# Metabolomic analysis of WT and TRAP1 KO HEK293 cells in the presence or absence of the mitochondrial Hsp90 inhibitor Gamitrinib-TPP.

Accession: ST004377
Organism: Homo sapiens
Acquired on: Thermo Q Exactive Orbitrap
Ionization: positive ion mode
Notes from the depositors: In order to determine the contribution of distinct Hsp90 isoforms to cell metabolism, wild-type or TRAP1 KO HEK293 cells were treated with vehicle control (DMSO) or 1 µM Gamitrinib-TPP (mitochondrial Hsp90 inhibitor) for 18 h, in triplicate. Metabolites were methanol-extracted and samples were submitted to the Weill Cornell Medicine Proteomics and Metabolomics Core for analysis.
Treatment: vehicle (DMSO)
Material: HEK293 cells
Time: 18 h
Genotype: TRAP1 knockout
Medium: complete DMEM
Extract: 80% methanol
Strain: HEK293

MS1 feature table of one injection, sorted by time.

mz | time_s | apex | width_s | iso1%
366.073 | 478 | 1.5e4 | 9 | -
159.092 | 480 | 2.7e5 | 17 | -
170.117 | 480 | 1.0e5 | 16 | 12
186.112 | 480 | 9.7e4 | 18 | -
276.144 | 480 | 5.6e4 | 27 | -
265.035 | 480 | 5.2e4 | 16 | -
303.065 | 480 | 3.2e4 | 20 | -
307.019 | 480 | 2.2e4 | 16 | -
475.132 | 480 | 1.9e4 | 9 | -
327.008 | 480 | 1.7e4 | 57 | -
185.092 | 480 | 1.5e4 | 72 | -
146.060 | 481 | 1.0e5 | 16 | -
338.118 | 481 | 6.6e4 | 17 | -
132.081 | 481 | 4.1e4 | 16 | -
221.092 | 481 | 3.9e4 | 13 | -
352.011 | 481 | 3.3e4 | 17 | -
130.065 | 481 | 2.7e4 | 20 | -
244.093 | 481 | 2.0e4 | 17 | -
336.033 | 481 | 2.0e4 | 15 | -
414.077 | 481 | 1.9e4 | 10 | -
141.102 | 481 | 1.9e4 | 103 | -
118.065 | 481 | 1.8e4 | 9 | -
392.095 | 481 | 1.7e4 | 10 | -
420.094 | 482 | 4.9e4 | 12 | -
254.031 | 482 | 4.8e4 | 17 | -
150.068 | 482 | 2.2e4 | 13 | -
206.095 | 482 | 2.0e4 | 8 | -
244.079 | 482 | 1.9e4 | 38 | -
203.081 | 482 | 1.9e4 | 10 | -
227.079 | 482 | 1.7e4 | 12 | -
276.025 | 483 | 1.0e5 | 17 | -
206.040 | 483 | 5.7e4 | 17 | -
289.053 | 483 | 5.6e4 | 18 | -
144.081 | 483 | 5.1e4 | 17 | -
209.996 | 483 | 4.8e4 | 18 | -
279.000 | 483 | 4.1e4 | 17 | -
207.088 | 483 | 3.1e4 | 54 | -
218.092 | 483 | 2.7e4 | 16 | -
249.988 | 483 | 2.2e4 | 14 | -
243.053 | 483 | 2.1e4 | 13 | -
314.009 | 483 | 1.6e4 | 13 | -
139.075 | 483 | 1.5e4 | 66 | -
316.136 | 485 | 1.9e5 | 14 | 13
151.058 | 485 | 1.2e5 | 13 | -
234.015 | 485 | 7.8e4 | 18 | -
148.043 | 485 | 4.9e4 | 14 | -
365.055 | 485 | 4.7e4 | 13 | -
232.049 | 485 | 3.9e4 | 15 | -
170.060 | 485 | 3.6e4 | 16 | -
359.038 | 485 | 3.5e4 | 12 | -
299.986 | 485 | 3.0e4 | 18 | -
270.008 | 485 | 2.3e4 | 17 | -
154.086 | 485 | 2.0e4 | 60 | -
74.023 | 485 | 1.6e4 | 13 | -
145.097 | 485 | 1.5e4 | 52 | -
134.031 | 485 | 1.5e4 | 8 | -
311.034 | 486 | 6.8e4 | 15 | -
203.103 | 486 | 3.9e4 | 10 | -
251.980 | 486 | 3.6e4 | 17 | -
270.058 | 486 | 3.0e4 | 17 | -
175.087 | 486 | 1.6e4 | 12 | -
244.191 | 486 | 1.5e4 | 56 | -
150.053 | 487 | 8.4e4 | 9 | -
438.938 | 487 | 1.8e4 | 17 | -
248.026 | 487 | 1.7e4 | 14 | -
337.056 | 487 | 1.5e4 | 12 | -
204.134 | 489 | 1.6e5 | 15 | 11
150.977 | 490 | 4.5e4 | 17 | -
195.011 | 490 | 1.6e4 | 8 | -
334.964 | 491 | 3.8e4 | 14 | -
323.002 | 491 | 1.9e4 | 14 | -
103.131 | 491 | 1.5e4 | 95 | -
307.025 | 492 | 2.3e4 | 12 | -
250.981 | 492 | 1.9e4 | 19 | -
374.995 | 492 | 1.6e4 | 16 | -
252.015 | 494 | 7.0e4 | 18 | -
236.038 | 494 | 6.9e4 | 19 | -
292.992 | 494 | 6.6e4 | 18 | -
188.054 | 494 | 6.2e4 | 27 | -
217.006 | 494 | 5.9e4 | 18 | -
156.985 | 494 | 2.8e4 | 18 | -
174.995 | 494 | 2.7e4 | 16 | -
176.029 | 494 | 2.6e4 | 21 | -
218.936 | 494 | 2.4e4 | 16 | -
316.953 | 494 | 2.2e4 | 17 | -
219.980 | 494 | 1.4e4 | 7 | -
166.072 | 495 | 7.3e4 | 17 | -
277.014 | 495 | 4.6e4 | 17 | -
240.967 | 495 | 2.0e4 | 16 | -
419.942 | 495 | 1.6e4 | 8 | -
256.998 | 495 | 1.5e4 | 13 | -
148.097 | 496 | 1.2e5 | 26 | -
192.024 | 496 | 1.8e4 | 14 | -
316.080 | 496 | 1.6e4 | 47 | -
359.017 | 498 | 1.6e4 | 14 | -
238.987 | 498 | 1.5e4 | 20 | -
158.118 | 499 | 4.5e4 | 33 | -
404.913 | 499 | 1.7e4 | 17 | -
147.959 | 500 | 5.1e4 | 20 | -
344.984 | 500 | 3.9e4 | 16 | -
